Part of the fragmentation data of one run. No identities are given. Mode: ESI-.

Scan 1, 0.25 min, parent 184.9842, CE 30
Major (> 30 %): 114.9579; 135.9449 | Minor (≤ 10 %): 41.9985; 97.0657; 113.0607

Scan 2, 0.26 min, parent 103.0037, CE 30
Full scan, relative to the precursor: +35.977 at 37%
Major (> 30 %): 59.9965 | Moderate (10–30 %): 60.0091 | Minor (≤ 10 %): 61.5265; 64.5680; 74.7114; 97.1606

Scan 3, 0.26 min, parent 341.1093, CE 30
Major (> 30 %): 202.0788; 203.0859 | Minor (≤ 10 %): 61.9882

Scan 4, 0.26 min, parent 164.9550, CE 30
Major (> 30 %): 121.0295 | Moderate (10–30 %): 164.9550 | Minor (≤ 10 %): 98.9635; 122.0335; 149.0099

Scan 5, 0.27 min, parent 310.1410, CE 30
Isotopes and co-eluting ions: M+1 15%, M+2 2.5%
Major (> 30 %): 202.0788; 203.0857 | Minor (≤ 10 %): 51.9800; 129.0674; 159.0760; 171.0667; 183.0129; 199.1149; 208.1161; 267.1537

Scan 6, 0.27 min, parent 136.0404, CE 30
Major (> 30 %): 109.9422

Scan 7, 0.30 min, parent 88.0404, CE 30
Major (> 30 %): 41.9986; 43.0191; 44.0143; 88.0405

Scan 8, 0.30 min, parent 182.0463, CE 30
Major (> 30 %): 112.9613 | Minor (≤ 10 %): 123.8600; 159.0107

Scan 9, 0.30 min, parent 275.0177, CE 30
Major (> 30 %): 166.0622; 202.0788; 203.0859 | Moderate (10–30 %): 80.9652 | Minor (≤ 10 %): 97.0411; 110.0364; 139.0510; 149.0355; 192.0421; 194.0576

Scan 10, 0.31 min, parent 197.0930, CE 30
Major (> 30 %): 126.0560; 178.9836 | Moderate (10–30 %): 154.9482 | Minor (≤ 10 %): 58.0300; 159.0096; 179.9848; 197.0937

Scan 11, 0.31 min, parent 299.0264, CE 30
Major (> 30 %): 202.0788; 203.0866; 282.9950; 299.0269 | Minor (≤ 10 %): 59.0139; 184.0154; 202.1023; 241.0864; 242.0879; 283.9963

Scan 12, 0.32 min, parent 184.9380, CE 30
Major (> 30 %): 114.9582; 135.9451 | Minor (≤ 10 %): 41.9987; 97.0662; 113.0612

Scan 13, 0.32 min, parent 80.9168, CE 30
Major (> 30 %): 80.9168 | Moderate (10–30 %): 40.0194

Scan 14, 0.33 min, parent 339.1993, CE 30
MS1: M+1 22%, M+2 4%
Major (> 30 %): 202.0788; 203.0859 | Minor (≤ 10 %): 61.9883; 202.1024

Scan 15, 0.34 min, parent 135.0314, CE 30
Major (> 30 %): 109.9420

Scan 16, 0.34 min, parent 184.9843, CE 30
Major (> 30 %): 114.9581; 135.9451 | Minor (≤ 10 %): 97.0658; 113.0607; 124.0770

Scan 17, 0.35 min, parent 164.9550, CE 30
Major (> 30 %): 121.0294 | Moderate (10–30 %): 164.9547 | Minor (≤ 10 %): 98.9633; 149.0096

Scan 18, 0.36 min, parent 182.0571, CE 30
Major (> 30 %): 112.9611 | Moderate (10–30 %): 159.0097 | Minor (≤ 10 %): 41.9986; 178.8792

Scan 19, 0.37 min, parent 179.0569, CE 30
Major (> 30 %): 41.9986; 54.0849; 61.9886; 66.0101; 79.9571; 93.0208; 108.9347; 111.0313; 134.9139; 136.0271

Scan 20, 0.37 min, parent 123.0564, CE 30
Major (> 30 %): 41.9985; 61.9883 | Moderate (10–30 %): 59.9805; 82.0298; 96.9928

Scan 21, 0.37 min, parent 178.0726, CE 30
Major (> 30 %): 65.0575; 66.0099; 78.9593; 93.0208; 136.0266 | Moderate (10–30 %): 111.0320

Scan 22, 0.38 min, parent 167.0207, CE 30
Major (> 30 %): 41.9986; 68.9958; 76.9702; 78.9591; 85.0410; 97.0407; 106.9186; 122.0329; 149.0102; 167.0222

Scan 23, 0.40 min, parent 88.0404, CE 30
Major (> 30 %): 41.9987; 43.0188; 44.0142; 55.9442; 83.8819; 88.0406

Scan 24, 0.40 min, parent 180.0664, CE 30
Major (> 30 %): 41.9985; 61.9887; 137.0726; 159.0099 | Moderate (10–30 %): 79.9574; 137.0356; 166.8694

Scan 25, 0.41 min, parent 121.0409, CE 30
Major (> 30 %): 61.9883; 93.0206 | Moderate (10–30 %): 41.0146; 41.9986; 66.0101; 70.0298; 76.9703; 77.9697; 78.9668 | Minor (≤ 10 %): 79.9574

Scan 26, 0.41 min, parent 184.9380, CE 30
Major (> 30 %): 114.9581; 135.9451 | Minor (≤ 10 %): 41.9986; 97.0662; 113.0609

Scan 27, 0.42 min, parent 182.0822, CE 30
Major (> 30 %): 112.9611 | Minor (≤ 10 %): 41.9071; 159.0104

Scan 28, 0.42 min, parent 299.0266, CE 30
Major (> 30 %): 202.0788; 203.0866; 282.9952; 299.0262 | Moderate (10–30 %): 241.0864 | Minor (≤ 10 %): 59.0139; 150.9893; 184.0159; 214.0762; 253.2542

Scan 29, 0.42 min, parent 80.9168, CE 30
Major (> 30 %): 80.9168 | Moderate (10–30 %): 40.0193

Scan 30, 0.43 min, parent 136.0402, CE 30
Major (> 30 %): 109.9421

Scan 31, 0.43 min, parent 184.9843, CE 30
Major (> 30 %): 114.9582; 135.9451 | Minor (≤ 10 %): 41.9986; 97.0662; 113.0612

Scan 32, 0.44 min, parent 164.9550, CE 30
Major (> 30 %): 121.0294 | Moderate (10–30 %): 164.9547 | Minor (≤ 10 %): 98.9632; 122.0335; 149.0098

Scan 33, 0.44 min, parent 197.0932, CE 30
Major (> 30 %): 126.0561; 178.9836 | Moderate (10–30 %): 154.9476; 179.9843 | Minor (≤ 10 %): 85.0408; 155.9482; 159.0100; 179.0036; 197.0937

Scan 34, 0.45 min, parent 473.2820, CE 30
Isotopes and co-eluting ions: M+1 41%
Major (> 30 %): 202.0788; 203.0863; 473.2819 | Minor (≤ 10 %): 61.9884

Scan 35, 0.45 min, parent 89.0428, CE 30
Major (> 30 %): 89.0427 | Minor (≤ 10 %): 43.0189; 44.0140; 73.0111

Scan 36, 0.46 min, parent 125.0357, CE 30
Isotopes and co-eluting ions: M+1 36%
Major (> 30 %): 41.9986; 61.9885; 82.0298; 95.9519; 125.0361 | Moderate (10–30 %): 57.8942; 70.0764; 96.9942

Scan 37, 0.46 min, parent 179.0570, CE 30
Major (> 30 %): 66.0099; 93.0207; 111.0312; 136.0265; 137.0107; 137.0721 | Moderate (10–30 %): 41.9986

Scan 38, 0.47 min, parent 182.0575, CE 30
Major (> 30 %): 112.9613 | Moderate (10–30 %): 159.0102 | Minor (≤ 10 %): 41.9984; 63.0462; 77.0457; 81.9538; 131.1294; 143.9848

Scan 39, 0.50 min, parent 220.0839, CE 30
Major (> 30 %): 202.0788; 203.0863 | Moderate (10–30 %): 178.9834 | Minor (≤ 10 %): 56.9957; 109.9428

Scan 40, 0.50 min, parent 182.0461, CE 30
Major (> 30 %): 112.9612 | Minor (≤ 10 %): 58.5209; 92.8057; 92.9612; 149.2942; 159.0084

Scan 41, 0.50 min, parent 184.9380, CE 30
Major (> 30 %): 114.9581; 135.9451 | Minor (≤ 10 %): 97.0659; 113.0614; 118.9930

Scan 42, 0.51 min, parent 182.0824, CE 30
Major (> 30 %): 112.9612 | Minor (≤ 10 %): 52.8747; 55.8718; 67.4568; 159.0094

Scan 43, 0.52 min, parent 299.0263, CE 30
Major (> 30 %): 202.0788; 203.0858; 299.0262 | Moderate (10–30 %): 241.0865; 282.9951 | Minor (≤ 10 %): 150.9890; 184.0162; 201.0702; 253.2525

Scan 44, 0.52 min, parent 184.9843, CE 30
Major (> 30 %): 114.9582; 135.9451 | Minor (≤ 10 %): 97.0661; 111.0452; 113.0609; 124.0771

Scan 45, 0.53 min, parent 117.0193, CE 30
Major (> 30 %): 99.9258 | Moderate (10–30 %): 117.0200

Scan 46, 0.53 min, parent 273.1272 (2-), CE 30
Major (> 30 %): 96.9602; 273.1274; 449.2942 | Moderate (10–30 %): 202.0788; 450.2973 | Minor (≤ 10 %): 152.9865; 203.0860

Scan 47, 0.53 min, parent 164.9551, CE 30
Major (> 30 %): 121.0295 | Moderate (10–30 %): 164.9549 | Minor (≤ 10 %): 98.9634; 149.0100

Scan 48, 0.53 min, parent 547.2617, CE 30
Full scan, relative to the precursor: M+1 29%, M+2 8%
Major (> 30 %): 467.3044 | Moderate (10–30 %): 202.0788; 203.0858; 468.3070

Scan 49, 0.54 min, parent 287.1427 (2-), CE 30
Major (> 30 %): 96.9600; 202.0788; 203.0859; 287.1426; 477.3255 | Moderate (10–30 %): 267.0108 | Minor (≤ 10 %): 61.9882; 201.0708; 478.3286; 479.3179

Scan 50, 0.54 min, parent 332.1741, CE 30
Major (> 30 %): 332.1740 | Moderate (10–30 %): 202.0788; 203.0864 | Minor (≤ 10 %): 202.0552; 202.1024; 255.0756; 261.0869; 268.0958; 273.0858; 313.2574

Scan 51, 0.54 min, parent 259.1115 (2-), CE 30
Major (> 30 %): 96.9601; 202.0788; 203.0858; 259.1114; 421.2623 | Minor (≤ 10 %): 152.9865; 422.2667

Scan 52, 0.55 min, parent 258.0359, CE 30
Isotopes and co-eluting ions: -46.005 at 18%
Major (> 30 %): 96.9601; 202.0788; 203.0863; 258.0360 | Moderate (10–30 %): 226.0545 | Minor (≤ 10 %): 79.9574; 152.9859; 202.1023; 240.0901

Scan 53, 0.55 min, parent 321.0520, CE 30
Major (> 30 %): 202.0788; 203.0860 | Minor (≤ 10 %): 61.9885; 80.9655; 96.9603; 119.0169; 157.0510; 201.0710; 202.9763

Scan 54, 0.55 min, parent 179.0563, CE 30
Major (> 30 %): 61.9884; 65.9988; 66.0099; 79.9572; 93.0207; 96.9603; 111.0311; 134.9135; 136.0267; 137.0106

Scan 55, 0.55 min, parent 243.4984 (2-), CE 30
Major (> 30 %): 79.9574; 202.0788; 203.0865; 243.4985; 377.0408 | Moderate (10–30 %): 95.9523; 180.0195; 378.0447 | Minor (≤ 10 %): 361.0445; 390.0365

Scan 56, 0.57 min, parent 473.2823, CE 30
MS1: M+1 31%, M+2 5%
Major (> 30 %): 473.2821 | Minor (≤ 10 %): 202.0788; 203.0860; 267.1154

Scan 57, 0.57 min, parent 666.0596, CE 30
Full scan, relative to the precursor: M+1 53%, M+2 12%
Major (> 30 %): 666.0591 | Moderate (10–30 %): 585.3976 | Minor (≤ 10 %): 73.9294; 74.0077; 74.0409; 202.0788; 203.0858; 339.2001; 586.4012; 636.0606

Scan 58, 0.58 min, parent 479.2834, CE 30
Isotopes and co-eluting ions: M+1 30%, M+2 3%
Major (> 30 %): 479.2828 | Moderate (10–30 %): 96.9600 | Minor (≤ 10 %): 202.0788; 203.0856; 272.0334

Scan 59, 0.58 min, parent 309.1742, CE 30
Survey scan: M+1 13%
Major (> 30 %): 309.1737 | Minor (≤ 10 %): 96.9600; 202.0788; 203.0854

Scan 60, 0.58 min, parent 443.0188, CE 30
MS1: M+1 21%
Major (> 30 %): 397.0256 | Moderate (10–30 %): 398.0287 | Minor (≤ 10 %): 202.0788; 443.0186

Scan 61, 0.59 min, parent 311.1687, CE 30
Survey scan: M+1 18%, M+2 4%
Major (> 30 %): 311.1683 | Minor (≤ 10 %): 183.0118; 202.0788

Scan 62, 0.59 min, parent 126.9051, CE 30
Major (> 30 %): 126.9051 | Minor (≤ 10 %): 126.8737; 126.8803; 126.9297; 126.9439

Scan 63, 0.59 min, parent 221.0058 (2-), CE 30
Major (> 30 %): 79.9573; 221.0057 | Moderate (10–30 %): 202.0788; 332.0564 | Minor (≤ 10 %): 95.9521; 189.0252; 203.0863; 333.0587; 345.0518; 361.0445

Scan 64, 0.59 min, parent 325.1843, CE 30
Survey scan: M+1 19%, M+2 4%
Major (> 30 %): 202.0788; 203.0858 | Minor (≤ 10 %): 121.9396; 183.0134; 184.0160; 265.1466

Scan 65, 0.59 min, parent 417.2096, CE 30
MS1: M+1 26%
Major (> 30 %): 417.2099 | Minor (≤ 10 %): 93.0345; 138.0200; 156.9961; 202.0788; 203.0862; 277.0164; 278.0196; 353.0439; 354.0444

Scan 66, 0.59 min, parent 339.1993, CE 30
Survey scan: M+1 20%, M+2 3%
Major (> 30 %): 202.0788; 203.0858 | Minor (≤ 10 %): 96.9594

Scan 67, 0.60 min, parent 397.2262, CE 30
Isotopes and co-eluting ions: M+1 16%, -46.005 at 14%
Major (> 30 %): 397.2259 | Moderate (10–30 %): 202.0788 | Minor (≤ 10 %): 79.9573; 96.9601; 137.0246; 203.0863; 297.1510; 311.1686; 312.1724; 339.1994

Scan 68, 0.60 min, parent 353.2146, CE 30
Major (> 30 %): 96.9601; 202.0788; 203.0862 | Moderate (10–30 %): 312.1725 | Minor (≤ 10 %): 79.9573; 156.9969; 313.1647

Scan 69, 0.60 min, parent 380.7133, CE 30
Major (> 30 %): 126.9051 | Moderate (10–30 %): 202.0788; 203.0863; 380.7133 | Minor (≤ 10 %): 96.9602; 297.1525; 340.2027

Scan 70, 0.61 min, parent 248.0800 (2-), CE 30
Major (> 30 %): 248.0797 | Moderate (10–30 %): 184.0015 | Minor (≤ 10 %): 80.9650; 176.9943; 184.5043; 185.0008; 191.0098; 202.0788; 203.0859; 249.5803

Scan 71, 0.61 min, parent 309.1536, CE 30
Major (> 30 %): 96.9601; 202.0788; 203.0864 | Moderate (10–30 %): 126.0567; 195.1139; 207.1138; 266.1517 | Minor (≤ 10 %): 79.9577; 169.0623; 202.1022

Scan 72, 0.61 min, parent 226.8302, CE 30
Major (> 30 %): 99.9258; 226.8302 | Moderate (10–30 %): 202.0788; 203.0865 | Minor (≤ 10 %): 79.9573; 100.9260; 126.9966; 146.0613; 148.0405; 183.0049

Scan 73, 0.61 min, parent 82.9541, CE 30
Major (> 30 %): 82.9540 | Minor (≤ 10 %): 82.9745; 83.0248

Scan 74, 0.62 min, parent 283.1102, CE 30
Major (> 30 %): 283.1097 | Moderate (10–30 %): 202.0788; 203.0855 | Minor (≤ 10 %): 64.0928; 81.8782; 96.9605; 183.1390; 201.0701; 202.0554; 267.0783

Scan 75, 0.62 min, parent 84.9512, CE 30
Major (> 30 %): 84.9513 | Minor (≤ 10 %): 41.9985

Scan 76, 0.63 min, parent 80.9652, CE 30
Major (> 30 %): 80.9652 | Minor (≤ 10 %): 40.0193; 41.0335

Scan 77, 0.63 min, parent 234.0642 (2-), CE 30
Major (> 30 %): 202.0788; 234.0641 | Moderate (10–30 %): 184.0017; 184.5038; 203.0857 | Minor (≤ 10 %): 80.9649; 154.0143; 188.3015; 222.5061; 286.2693

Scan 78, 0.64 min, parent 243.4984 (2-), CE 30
Major (> 30 %): 79.9573; 95.9522; 202.0788; 243.4982; 377.0407 | Moderate (10–30 %): 180.0195; 203.0857; 361.0459; 378.0443; 390.0361

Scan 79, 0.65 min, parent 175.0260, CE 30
Major (> 30 %): 79.9570; 144.8577; 175.0264

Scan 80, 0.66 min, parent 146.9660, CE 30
Major (> 30 %): 61.9883

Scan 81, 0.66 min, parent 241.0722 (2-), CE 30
Major (> 30 %): 241.0722 | Moderate (10–30 %): 162.0560; 184.0009; 184.5047; 202.0788 | Minor (≤ 10 %): 79.9574; 185.0010; 195.0414; 203.0859; 242.5729

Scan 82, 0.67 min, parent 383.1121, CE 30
Major (> 30 %): 61.9883; 202.0788; 203.0854 | Moderate (10–30 %): 79.9573; 80.9652; 153.9815; 297.1527 | Minor (≤ 10 %): 78.9591; 126.9043; 298.1579

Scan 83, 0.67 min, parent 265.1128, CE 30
Major (> 30 %): 202.0788; 203.0863 | Moderate (10–30 %): 75.0089; 96.9601; 217.1080 | Minor (≤ 10 %): 79.9577; 157.1001; 201.0700; 202.1025; 218.1110

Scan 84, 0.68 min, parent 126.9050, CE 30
Major (> 30 %): 126.9050 | Minor (≤ 10 %): 126.8735; 126.8801; 126.9295; 126.9438; 127.0036

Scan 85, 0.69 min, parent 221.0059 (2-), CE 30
Major (> 30 %): 79.9573; 202.0788; 203.0865; 221.0059 | Moderate (10–30 %): 332.0555 | Minor (≤ 10 %): 95.9523; 141.0196; 184.0016; 189.0250; 361.0487

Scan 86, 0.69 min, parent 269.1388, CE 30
Major (> 30 %): 62.9641 | Moderate (10–30 %): 202.0788 | Minor (≤ 10 %): 72.9931; 203.0859

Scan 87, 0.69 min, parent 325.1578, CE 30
Major (> 30 %): 118.9904; 202.0788; 203.0857 | Minor (≤ 10 %): 72.9932; 183.0150; 202.1017

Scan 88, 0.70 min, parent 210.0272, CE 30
Major (> 30 %): 202.0788; 203.0865 | Moderate (10–30 %): 78.9593; 124.0077; 149.9871 | Minor (≤ 10 %): 84.9907; 96.9604; 135.0086; 181.0620; 202.1022

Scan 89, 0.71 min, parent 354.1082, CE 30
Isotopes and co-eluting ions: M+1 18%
Major (> 30 %): 61.9883; 202.0788; 203.0858; 269.1313 | Moderate (10–30 %): 62.9642 | Minor (≤ 10 %): 72.9930; 184.9377; 269.1688; 270.1354; 354.1100

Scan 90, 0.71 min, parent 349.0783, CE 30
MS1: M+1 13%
Major (> 30 %): 202.0788; 203.0864; 349.0782 | Moderate (10–30 %): 79.9572; 196.0128 | Minor (≤ 10 %): 61.9883; 80.9651; 93.9730; 96.9604; 106.9804

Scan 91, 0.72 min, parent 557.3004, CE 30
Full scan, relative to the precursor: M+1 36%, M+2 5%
Major (> 30 %): 557.2996 | Moderate (10–30 %): 202.0788 | Minor (≤ 10 %): 61.9231; 61.9883; 96.9602; 136.9906; 202.0553; 203.0855; 473.2847

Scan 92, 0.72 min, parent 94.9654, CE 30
Major (> 30 %): 76.9700

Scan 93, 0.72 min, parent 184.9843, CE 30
Major (> 30 %): 114.9580; 135.9449 | Minor (≤ 10 %): 96.9597; 97.0660; 141.0921

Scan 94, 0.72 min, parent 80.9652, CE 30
Major (> 30 %): 80.9651 | Minor (≤ 10 %): 40.0192

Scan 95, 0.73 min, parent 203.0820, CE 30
Major (> 30 %): 137.9407 | Moderate (10–30 %): 61.9884; 80.9654; 119.0112; 135.9451; 176.0705; 201.0705

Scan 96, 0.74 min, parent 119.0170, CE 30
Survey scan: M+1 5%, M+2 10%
Major (> 30 %): 79.9572; 93.0205 | Moderate (10–30 %): 61.9882; 66.0098; 76.9702 | Minor (≤ 10 %): 41.0146; 41.9985; 77.9698; 89.9656; 94.0238

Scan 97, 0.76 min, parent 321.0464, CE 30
Major (> 30 %): 202.0788; 203.0865 | Moderate (10–30 %): 78.9189; 78.9590; 209.0951 | Minor (≤ 10 %): 80.9167; 115.0039; 119.0178; 128.9736; 157.0507

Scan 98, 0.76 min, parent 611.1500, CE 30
Major (> 30 %): 183.0662; 389.1212 | Moderate (10–30 %): 202.0788; 203.0861; 427.0774 | Minor (≤ 10 %): 78.9189; 80.9167; 184.0692; 205.0478; 390.1237

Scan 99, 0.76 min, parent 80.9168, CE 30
Major (> 30 %): 80.9168 | Minor (≤ 10 %): 80.9656

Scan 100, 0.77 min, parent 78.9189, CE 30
Major (> 30 %): 78.9188

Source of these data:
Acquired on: Thermo Orbitrap Exploris 120
This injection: run type: pooled QC; chromatography: HILIC; ACQUITY UPLC BEH Amide (150 x 2.1 mm, 1.7 μm); material: Tumor cells
Title: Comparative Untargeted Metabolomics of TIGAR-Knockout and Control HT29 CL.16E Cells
